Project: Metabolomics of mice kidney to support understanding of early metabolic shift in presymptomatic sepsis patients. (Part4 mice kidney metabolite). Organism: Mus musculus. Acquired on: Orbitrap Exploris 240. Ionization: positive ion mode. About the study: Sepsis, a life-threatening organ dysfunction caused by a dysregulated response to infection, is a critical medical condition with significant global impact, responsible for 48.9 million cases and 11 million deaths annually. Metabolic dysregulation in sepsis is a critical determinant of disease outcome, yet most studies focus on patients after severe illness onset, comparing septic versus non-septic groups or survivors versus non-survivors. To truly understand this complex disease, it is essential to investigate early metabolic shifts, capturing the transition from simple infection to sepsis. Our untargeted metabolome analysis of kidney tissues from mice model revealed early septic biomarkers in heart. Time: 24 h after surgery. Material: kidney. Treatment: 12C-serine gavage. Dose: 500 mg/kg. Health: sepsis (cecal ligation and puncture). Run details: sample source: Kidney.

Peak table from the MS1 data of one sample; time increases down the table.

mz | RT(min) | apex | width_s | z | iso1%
675.026 | 6.41 | 5.8e5 | 3 | 3 | 104
627.989 | 6.41 | 5.1e5 | 3 | - | -
410.738 | 6.41 | 4.8e5 | 3 | - | -
295.129 | 6.41 | 4.6e5 | 3 | - | -
583.646 | 6.41 | 3.9e5 | 3 | - | -
630.320 | 6.41 | 3.4e5 | 3 | - | -
484.723 | 6.41 | 3.2e5 | 3 | - | -
708.396 | 6.41 | 2.8e5 | 4 | - | -
720.890 | 6.41 | 2.8e5 | 3 | - | -
354.200 | 6.41 | 2.8e5 | 5 | - | -
649.341 | 6.42 | 1.8e6 | 3 | 2 | 66
306.145 | 6.42 | 1.2e6 | 3 | - | -
213.160 | 6.42 | 8.9e5 | 5 | - | -
485.810 | 6.42 | 7.9e5 | 3 | - | -
490.286 | 6.42 | 4.1e5 | 5 | - | -
594.318 | 6.42 | 3.8e5 | 2 | - | -
579.293 | 6.43 | 1.6e6 | 3 | 2 | 70
324.189 | 6.43 | 1.5e6 | 5 | 1 | 15
805.473 | 6.43 | 1.0e6 | 3 | 2 | 103
469.811 | 6.43 | 1.0e6 | 3 | - | -
436.260 | 6.43 | 5.4e5 | 3 | - | -
464.287 | 6.43 | 4.8e5 | 3 | - | -
497.740 | 6.43 | 4.4e5 | 3 | - | -
336.192 | 6.43 | 4.0e5 | 4 | - | -
543.387 | 6.43 | 3.7e5 | 3 | - | -
408.709 | 6.43 | 3.7e5 | 3 | - | -
524.598 | 6.43 | 2.9e5 | 3 | 3 | 70
545.293 | 6.43 | 2.8e5 | 5 | - | -
731.400 | 6.43 | 2.5e5 | 5 | - | -
474.329 | 6.44 | 1.7e6 | 3 | - | -
180.065 | 6.44 | 1.6e6 | 2 | - | -
105.033 | 6.44 | 1.3e6 | 3 | - | -
504.510 | 6.44 | 1.3e6 | 3 | - | -
346.216 | 6.44 | 1.1e6 | 3 | - | -
736.076 | 6.44 | 7.7e5 | 3 | 3 | 144
529.335 | 6.44 | 7.6e5 | 3 | - | -
701.912 | 6.44 | 7.6e5 | 3 | 2 | 87
638.987 | 6.44 | 7.4e5 | 3 | 3 | 93
474.260 | 6.44 | 6.4e5 | 3 | 2 | 61
474.511 | 6.44 | 5.2e5 | 3 | - | -
633.349 | 6.44 | 5.2e5 | 3 | - | -
407.229 | 6.44 | 5.0e5 | 4 | - | -
552.559 | 6.44 | 4.1e5 | 3 | - | -
430.209 | 6.44 | 4.1e5 | 3 | - | -
844.465 | 6.44 | 4.0e5 | 3 | - | -
584.346 | 6.44 | 3.8e5 | 3 | - | -
525.971 | 6.44 | 3.7e5 | 3 | 3 | 68
691.864 | 6.44 | 3.2e5 | 3 | - | -
581.625 | 6.44 | 3.1e5 | 3 | - | -
613.832 | 6.44 | 3.0e5 | 3 | - | -
129.055 | 6.44 | 2.5e5 | 3 | - | -
609.332 | 6.45 | 9.8e5 | 3 | - | -
724.380 | 6.45 | 9.3e5 | 3 | 2 | 49
564.344 | 6.45 | 8.2e5 | 3 | 3 | 97
81.070 | 6.45 | 6.8e5 | 3 | - | -
528.291 | 6.45 | 5.3e5 | 4 | - | -
198.112 | 6.45 | 4.6e5 | 3 | - | -
127.075 | 6.45 | 4.6e5 | 3 | - | -
598.802 | 6.45 | 4.1e5 | 3 | - | -
620.316 | 6.45 | 4.1e5 | 4 | - | -
728.698 | 6.45 | 4.1e5 | 3 | - | -
423.758 | 6.45 | 4.1e5 | 3 | - | -
686.392 | 6.45 | 3.6e5 | 3 | - | -
519.628 | 6.45 | 3.4e5 | 3 | - | -
76.039 | 6.45 | 3.3e5 | 3 | - | -
778.936 | 6.45 | 3.0e5 | 3 | - | -
683.361 | 6.45 | 2.9e5 | 3 | - | -
657.635 | 6.45 | 2.5e5 | 4 | - | -
791.937 | 6.45 | 2.5e5 | 3 | - | -
216.123 | 6.46 | 2.2e6 | 3 | - | -
694.342 | 6.46 | 2.1e6 | 3 | 2 | 73
202.107 | 6.46 | 2.0e6 | 3 | - | -
281.150 | 6.46 | 1.8e6 | 3 | - | -
795.109 | 6.46 | 1.7e6 | 3 | 3 | 92
242.139 | 6.46 | 1.5e6 | 3 | - | -
272.089 | 6.46 | 1.3e6 | 3 | - | -
526.833 | 6.46 | 1.1e6 | 3 | - | -
687.377 | 6.46 | 1.0e6 | 3 | 2 | 82
458.587 | 6.46 | 7.6e5 | 3 | 3 | 64
724.630 | 6.46 | 6.8e5 | 3 | - | -
583.377 | 6.46 | 5.6e5 | 6 | 2 | 91
236.095 | 6.46 | 5.5e5 | 4 | - | -
282.131 | 6.46 | 4.9e5 | 3 | - | -
334.140 | 6.46 | 4.8e5 | 3 | - | -
760.766 | 6.46 | 4.5e5 | 3 | 3 | 119
298.097 | 6.46 | 4.1e5 | 3 | - | -
557.831 | 6.46 | 3.5e5 | 3 | - | -
421.257 | 6.46 | 2.9e5 | 3 | - | -
537.296 | 6.46 | 2.7e5 | 3 | - | -
567.290 | 6.47 | 1.0e6 | 3 | 3 | 80
316.223 | 6.47 | 6.7e5 | 3 | - | -
696.119 | 6.47 | 6.4e5 | 3 | - | -
744.893 | 6.47 | 6.0e5 | 3 | 2 | 114
804.828 | 6.47 | 4.5e5 | 3 | 3 | 151
806.395 | 6.47 | 4.3e5 | 3 | - | -
749.984 | 6.47 | 3.8e5 | 3 | - | -
786.394 | 6.47 | 3.5e5 | 5 | - | -
937.478 | 6.47 | 3.2e5 | 3 | - | -
389.588 | 6.47 | 3.1e5 | 4 | - | -
604.125 | 6.47 | 2.6e5 | 3 | - | -
